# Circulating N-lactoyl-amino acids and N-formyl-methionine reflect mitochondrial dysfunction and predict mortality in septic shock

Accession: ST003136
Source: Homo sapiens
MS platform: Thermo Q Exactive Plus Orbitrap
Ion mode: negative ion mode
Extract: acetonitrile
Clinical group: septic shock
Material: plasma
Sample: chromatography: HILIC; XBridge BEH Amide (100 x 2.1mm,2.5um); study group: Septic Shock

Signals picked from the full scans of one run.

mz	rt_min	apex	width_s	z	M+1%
82.030	3.19	3.6e4	13	-	-
136.892	3.21	7.9e5	15	-	-
410.059	3.21	3.6e5	12	1	25
135.895	3.21	2.9e5	15	-	-
280.036	3.21	2.6e5	8	-	-
92.026	3.21	2.3e5	12	-	-
374.082	3.21	2.2e5	13	1	24
136.028	3.21	1.5e5	8	-	-
132.900	3.21	1.4e5	15	-	-
147.030	3.21	1.2e5	13	-	-
166.861	3.21	1.1e5	12	-	-
168.858	3.21	1.0e5	11	-	-
167.837	3.21	9.4e4	13	-	-
224.819	3.21	8.0e4	12	-	-
617.218	3.21	7.3e4	6	-	-
361.151	3.21	7.3e4	12	-	-
304.897	3.21	7.0e4	6	-	-
465.250	3.21	6.6e4	13	-	-
239.040	3.21	6.3e4	6	-	-
277.033	3.21	6.2e4	15	-	-
194.015	3.21	6.2e4	17	-	-
385.150	3.21	6.0e4	7	-	-
200.057	3.21	5.9e4	9	-	-
135.971	3.21	5.7e4	44	-	-
163.025	3.21	5.0e4	14	-	-
122.036	3.21	4.9e4	15	-	-
257.043	3.21	4.7e4	12	-	-
107.025	3.21	4.2e4	10	-	-
158.871	3.21	4.0e4	6	-	-
230.013	3.21	3.7e4	6	-	-
111.020	3.23	7.4e5	8	-	-
226.997	3.23	5.3e5	13	1	6
306.056	3.23	5.0e5	11	1	13
221.030	3.23	4.6e5	12	-	-
294.994	3.23	3.6e5	11	-	-
219.037	3.23	3.2e5	12	-	-
342.033	3.23	2.4e5	7	-	-
293.176	3.23	2.2e5	15	-	-
144.045	3.23	2.1e5	11	-	-
217.066	3.23	2.1e5	14	-	-
349.033	3.23	1.9e5	9	-	-
246.044	3.23	1.8e5	9	-	-
311.071	3.23	1.8e5	12	-	-
149.045	3.23	1.6e5	11	-	-
197.068	3.23	1.6e5	8	-	-
329.153	3.23	1.5e5	13	-	-
267.135	3.23	1.5e5	14	-	-
110.025	3.23	1.4e5	8	-	-
159.030	3.23	1.4e5	25	-	-
330.092	3.23	1.3e5	14	-	-
271.041	3.23	1.3e5	13	-	-
79.957	3.23	1.3e5	11	-	-
281.115	3.23	1.3e5	8	-	-
286.772	3.23	1.3e5	12	-	-
145.014	3.23	1.2e5	12	-	-
137.892	3.23	1.2e5	14	-	-
572.171	3.23	1.2e5	30	-	-
328.757	3.23	1.2e5	12	-	-
313.120	3.23	1.1e5	13	-	-
291.076	3.23	1.1e5	9	-	-
282.778	3.23	1.0e5	13	-	-
281.020	3.23	9.6e4	8	-	-
226.816	3.23	9.0e4	12	-	-
193.050	3.23	9.0e4	9	-	-
443.257	3.23	8.8e4	19	-	-
302.065	3.23	8.6e4	12	-	-
236.057	3.23	8.4e4	8	-	-
344.029	3.23	7.1e4	5	-	-
281.023	3.23	7.0e4	6	-	-
182.028	3.23	7.0e4	15	-	-
351.031	3.23	6.9e4	7	-	-
210.041	3.23	6.8e4	13	-	-
289.120	3.23	6.7e4	7	-	-
162.023	3.23	6.3e4	14	-	-
386.065	3.23	6.1e4	14	-	-
400.102	3.23	5.8e4	12	-	-
269.176	3.23	5.6e4	12	-	-
125.900	3.23	5.3e4	17	-	-
265.070	3.23	5.2e4	8	-	-
171.832	3.23	5.1e4	15	-	-
303.049	3.23	5.1e4	11	-	-
249.088	3.23	4.6e4	11	-	-
262.620	3.23	4.6e4	8	-	-
320.164	3.23	4.2e4	6	-	-
259.023	3.23	4.0e4	8	-	-
117.019	3.25	5.9e5	13	-	-
98.967	3.25	5.6e5	9	-	-
268.801	3.25	4.6e5	13	-	-
108.902	3.25	4.5e5	19	-	-
313.057	3.25	4.4e5	12	1	15
110.899	3.25	4.1e5	15	-	-
210.842	3.25	3.6e5	12	-	-
257.151	3.25	3.4e5	14	-	-
85.030	3.25	3.4e5	24	-	-
270.798	3.25	3.0e5	13	-	-
266.804	3.25	2.8e5	13	-	-
633.209	3.25	2.7e5	12	1	41
208.845	3.25	2.7e5	12	-	-
217.027	3.25	2.4e5	12	-	-
170.997	3.25	2.4e5	11	-	-
528.145	3.25	2.3e5	19	1	31
214.028	3.25	2.2e5	9	-	-
257.078	3.25	2.2e5	9	-	-
212.840	3.25	2.1e5	12	-	-
275.036	3.25	2.0e5	12	-	-
134.061	3.25	1.6e5	11	-	-
164.836	3.25	1.6e5	23	-	-
182.032	3.25	1.5e5	15	-	-
322.051	3.25	1.4e5	7	-	-
439.165	3.25	1.3e5	8	-	-
186.041	3.25	1.3e5	30	-	-
300.068	3.25	1.3e5	12	-	-
476.183	3.25	1.2e5	11	-	-
342.078	3.25	1.1e5	13	-	-
293.998	3.25	1.0e5	9	-	-
291.112	3.25	9.8e4	12	-	-
123.902	3.25	9.5e4	15	-	-
186.077	3.25	9.1e4	12	-	-
271.192	3.25	8.7e4	12	-	-
219.024	3.25	8.7e4	11	-	-
273.057	3.25	8.4e4	11	-	-
200.986	3.25	7.4e4	15	-	-
149.987	3.25	7.1e4	12	-	-
564.122	3.25	7.0e4	15	-	-
132.954	3.25	7.0e4	20	-	-
580.313	3.25	6.1e4	6	-	-
134.047	3.25	6.0e4	29	-	-
222.077	3.25	5.9e4	13	-	-
216.025	3.25	5.8e4	11	-	-
221.971	3.25	5.1e4	14	-	-
228.813	3.25	5.0e4	8	-	-
152.035	3.25	4.9e4	8	-	-
504.145	3.25	4.9e4	15	-	-
453.177	3.25	4.9e4	7	-	-
608.148	3.25	4.6e4	18	-	-
469.142	3.25	4.3e4	6	-	-
195.051	3.25	4.3e4	7	-	-
165.019	3.25	4.1e4	12	-	-
226.012	3.25	3.6e4	8	-	-
303.068	3.25	3.5e4	9	-	-
239.093	3.26	7.2e5	12	1	16
160.842	3.26	6.8e5	24	1	9
245.140	3.26	6.2e5	12	1	16
175.025	3.26	4.6e5	14	-	-
193.062	3.26	4.1e5	12	1	12
113.049	3.26	4.0e5	11	-	-
334.118	3.26	3.2e5	9	-	-
261.087	3.26	2.8e5	8	-	-
216.124	3.26	2.3e5	14	-	-
158.939	3.26	1.6e5	15	-	-
243.028	3.26	1.5e5	9	-	-
358.027	3.26	1.5e5	7	-	-
581.298	3.26	1.3e5	20	-	-
343.995	3.26	1.3e5	15	-	-
405.060	3.26	1.3e5	9	-	-
301.052	3.26	1.2e5	11	-	-
188.093	3.26	1.1e5	13	-	-
283.192	3.26	1.0e5	13	-	-
197.032	3.26	1.0e5	11	-	-
373.102	3.26	9.8e4	13	-	-
327.067	3.26	9.2e4	11	-	-
168.832	3.26	8.7e4	13	-	-
513.234	3.26	8.6e4	12	-	-
258.992	3.26	8.4e4	12	-	-
342.734	3.26	8.1e4	12	-	-
360.024	3.26	6.8e4	5	-	-
142.999	3.26	6.1e4	15	-	-
324.763	3.26	6.0e4	12	-	-
291.084	3.26	5.9e4	12	-	-
293.073	3.26	5.8e4	7	-	-
241.031	3.26	5.8e4	12	-	-
464.302	3.26	5.4e4	8	-	-
346.118	3.26	5.2e4	12	-	-
208.062	3.26	5.1e4	8	-	-
158.847	3.26	5.1e4	18	-	-
495.297	3.26	4.4e4	23	-	-
349.099	3.26	3.8e4	6	-	-
142.015	3.26	3.7e4	14	-	-
83.014	3.26	3.6e4	12	-	-
265.061	3.28	3.1e5	13	-	-
579.282	3.28	2.6e5	17	1	43
149.025	3.28	1.9e5	9	-	-
284.775	3.28	1.6e5	12	-	-
488.193	3.28	1.6e5	12	-	-
326.760	3.28	1.4e5	11	-	-
292.071	3.28	1.3e5	7	-	-
347.102	3.28	1.3e5	9	-	-
336.115	3.28	1.1e5	9	-	-
211.061	3.28	9.9e4	9	-	-
272.795	3.28	8.5e4	13	-	-
200.093	3.28	7.2e4	12	-	-
248.096	3.28	7.0e4	14	-	-
262.060	3.28	7.0e4	12	-	-
273.038	3.28	6.3e4	12	-	-
257.176	3.28	5.4e4	7	-	-
202.961	3.28	5.1e4	12	-	-
288.770	3.28	5.0e4	12	-	-
281.176	3.28	5.0e4	12	-	-
252.979	3.28	4.7e4	13	-	-
164.839	3.30	4.4e5	14	-	-
220.971	3.30	4.0e5	15	-	-
315.042	3.30	2.7e5	17	-	-
174.964	3.30	2.7e5	11	-	-
166.835	3.30	2.0e5	12	-	-
371.105	3.30	1.8e5	15	-	-
135.045	3.30	1.8e5	15	-	-
163.040	3.30	1.7e5	14	-	-
175.001	3.30	1.5e5	11	-	-
198.060	3.30	1.4e5	8	-	-
492.334	3.30	1.3e5	12	-	-
172.098	3.30	1.2e5	11	-	-
184.005	3.30	1.1e5	7	-	-
176.961	3.30	9.1e4	14	-	-
277.096	3.30	8.4e4	14	-	-
243.046	3.30	6.9e4	12	-	-
178.035	3.30	6.3e4	12	-	-
389.182	3.30	6.3e4	12	-	-
330.754	3.30	6.1e4	9	-	-
386.716	3.30	5.8e4	5	-	-
344.731	3.30	5.1e4	11	-	-
159.845	3.30	5.1e4	12	-	-
231.028	3.30	5.0e4	13	-	-
258.154	3.30	4.8e4	11	-	-
384.719	3.30	4.6e4	8	-	-
134.037	3.30	4.6e4	9	-	-
193.035	3.30	4.5e4	8	-	-
112.896	3.30	4.3e4	10	-	-
162.843	3.32	4.9e5	15	-	-
173.057	3.32	4.7e5	8	-	-
200.035	3.32	3.1e5	7	-	-
197.046	3.32	2.7e5	22	-	-
449.218	3.32	1.9e5	13	-	-
222.968	3.32	1.8e5	14	-	-
202.032	3.32	1.2e5	7	-	-
277.090	3.32	1.1e5	11	-	-
215.033	3.32	9.3e4	14	-	-
161.009	3.32	8.7e4	18	-	-
250.982	3.32	6.9e4	15	-	-
155.046	3.32	6.8e4	15	-	-
311.912	3.32	6.7e4	11	-	-
221.053	3.32	6.1e4	13	-	-
238.109	3.32	4.9e4	20	-	-
279.087	3.32	4.4e4	7	-	-
280.938	3.32	4.3e4	13	-	-
222.991	3.32	4.0e4	24	-	-
211.049	3.34	7.4e5	10	-	-
208.935	3.34	7.0e5	14	-	-
209.034	3.34	6.9e5	8	-	-
330.919	3.34	5.7e5	13	1	27
252.942	3.34	5.5e5	28	-	-
210.932	3.34	2.9e5	14	-	-
312.909	3.34	2.7e5	14	1	20
276.978	3.34	2.4e5	13	-	-
213.046	3.34	2.3e5	8	-	-
211.031	3.34	2.2e5	8	-	-
254.939	3.34	2.0e5	29	-	-
451.234	3.34	1.4e5	15	-	-
234.931	3.34	1.3e5	28	-	-
251.945	3.34	1.0e5	27	-	-
278.975	3.34	1.0e5	13	-	-
209.934	3.34	8.9e4	15	-	-
220.062	3.34	7.1e4	11	-	-
175.072	3.34	6.0e4	8	-	-
275.982	3.34	5.0e4	13	-	-
346.093	3.36	2.2e5	8	-	-
310.116	3.36	1.8e5	8	-	-
329.923	3.36	1.2e5	14	-	-
367.055	3.36	8.5e4	8	-	-
253.942	3.36	8.0e4	34	-	-
348.090	3.36	6.4e4	8	-	-
236.928	3.36	5.1e4	12	-	-
214.997	3.36	4.7e4	12	-	-
92.931	3.36	4.4e4	8	-	-
277.978	3.36	4.2e4	12	-	-
369.052	3.36	3.4e4	7	-	-
282.052	3.38	4.6e4	9	-	-
245.078	3.40	3.8e5	10	1	11
258.921	3.40	3.0e5	27	-	-
509.276	3.40	1.4e5	21	1	42
187.019	3.40	1.1e5	12	-	-
276.055	3.40	9.2e4	11	-	-
253.019	3.40	8.7e4	12	-	-
385.029	3.40	6.9e4	8	-	-
286.912	3.40	5.6e4	11	-	-
300.968	3.40	3.1e4	22	-	-
275.935	3.40	2.7e4	18	-	-
492.252	3.42	2.2e5	12	1	33
276.932	3.42	1.2e5	26	-	-
172.958	3.42	7.9e4	37	-	-
257.925	3.42	5.9e4	28	-	-
232.925	3.42	5.3e4	23	-	-
259.921	3.42	4.8e4	22	-	-
336.899	3.42	3.0e4	11	-	-
528.229	3.44	6.5e5	12	1	33
185.022	3.44	3.3e5	12	-	-
114.031	3.44	1.1e5	10	-	-
230.013	3.44	9.8e4	6	-	-
193.013	3.46	8.7e4	9	-	-
97.005	3.46	7.5e4	10	-	-
295.052	3.46	4.3e4	7	-	-
260.918	3.46	2.8e4	18	-	-
195.011	3.46	2.8e4	6	-	-
248.024	3.48	2.6e5	11	1	9
137.036	3.48	2.0e5	13	-	-
293.055	3.48	1.2e5	10	-	-
257.078	3.48	1.0e5	10	-	-
162.042	3.51	5.3e4	11	-	-
411.108	3.53	4.8e4	7	-	-
384.082	3.53	3.6e4	12	-	-
215.015	3.55	4.2e5	9	1	7
151.040	3.55	3.6e5	29	1	10
107.050	3.55	1.3e5	28	-	-
619.289	3.57	3.6e5	6	1	32
599.321	3.57	1.4e5	6	1	30
597.305	3.57	7.9e4	5	-	-
200.951	3.57	6.8e4	32	-	-
332.077	3.57	5.7e4	11	-	-
77.016	3.59	2.5e5	7	-	-
278.055	3.59	5.5e4	7	-	-
239.060	3.59	2.6e4	5	-	-
180.053	3.61	3.4e5	10	-	-
595.290	3.61	1.3e5	6	-	-
80.965	3.61	7.4e4	4	-	-
227.202	3.61	3.9e4	22	-	-
204.030	3.61	3.9e4	7	-	-
216.029	3.61	2.6e4	5	-	-
739.803	3.63	3.6e5	9	1	15
199.954	3.63	1.0e5	29	-	-
293.066	3.63	6.1e4	7	-	-
138.988	3.63	4.6e4	17	-	-
262.620	3.65	2.5e5	6	-	-
197.958	3.65	2.1e5	27	-	-
156.067	3.65	7.9e4	19	-	-
200.031	3.65	4.9e4	18	-	-
267.035	3.65	3.8e4	14	-	-
244.041	3.65	3.6e4	5	-	-
302.928	3.65	3.6e4	16	-	-
169.087	3.65	2.9e4	15	-	-
269.249	3.65	2.6e4	10	-	-
139.985	3.67	3.6e5	9	-	-
462.177	3.67	3.5e5	8	1	24
307.086	3.67	1.6e5	5	-	-
514.166	3.67	1.5e5	5	-	-
134.013	3.67	1.0e5	7	-	-
108.920	3.67	8.8e4	30	-	-
284.268	3.67	7.6e4	18	-	-
476.183	3.67	6.8e4	9	-	-
99.926	3.67	5.6e4	29	-	-
278.938	3.67	4.2e4	23	-	-
335.102	3.67	4.1e4	6	-	-
220.938	3.67	2.8e4	11	-	-
350.088	3.69	4.5e5	6	1	18
279.233	3.69	2.8e5	21	1	18
89.970	3.69	2.8e5	28	-	-
290.776	3.69	2.5e5	18	-	-
74.940	3.69	2.4e5	23	-	-
197.068	3.69	2.3e5	10	-	-
335.135	3.69	1.3e5	7	-	-
462.287	3.69	1.3e5	18	-	-
167.035	3.69	6.4e4	10	-	-
328.484	3.69	6.3e4	11	-	-
141.031	3.69	5.9e4	18	-	-
138.056	3.69	5.8e4	11	-	-
242.117	3.69	5.8e4	6	-	-
252.088	3.69	4.7e4	5	-	-
499.657	3.69	4.6e4	10	-	-
839.337	3.69	4.6e4	7	-	-
218.941	3.69	4.4e4	16	-	-
301.983	3.69	4.2e4	13	-	-
199.970	3.69	4.0e4	13	-	-
242.961	3.69	4.0e4	16	-	-
250.976	3.69	3.2e4	7	-	-
110.917	3.69	3.0e4	23	-	-
837.008	3.69	2.8e4	18	-	-
151.026	3.71	7.8e5	11	-	-
288.779	3.71	7.4e5	18	-	-
137.024	3.71	6.3e5	14	-	-
264.101	3.71	4.3e5	6	-	-
281.249	3.71	2.5e5	21	1	21
303.233	3.71	1.6e5	17	-	-
313.057	3.71	1.4e5	5	-	-
123.949	3.71	1.3e5	21	-	-
611.380	3.71	1.2e5	12	1	37
106.923	3.71	8.1e4	24	-	-
134.865	3.71	8.1e4	47	-	-
838.006	3.71	7.6e4	21	-	-
91.967	3.71	7.4e4	13	-	-
694.668	3.71	6.7e4	11	-	-
695.333	3.71	6.6e4	6	-	-
429.242	3.71	6.3e4	6	-	-
291.210	3.71	6.1e4	11	-	-
98.036	3.71	5.8e4	6	-	-
133.061	3.71	5.6e4	12	-	-
497.659	3.71	5.0e4	12	-	-
838.672	3.71	4.6e4	11	-	-
355.984	3.71	4.5e4	10	-	-
246.983	3.71	3.6e4	14	-	-
945.010	3.71	3.5e4	12	-	-
317.226	3.71	2.9e4	6	-	-
258.976	3.71	2.6e4	16	-	-
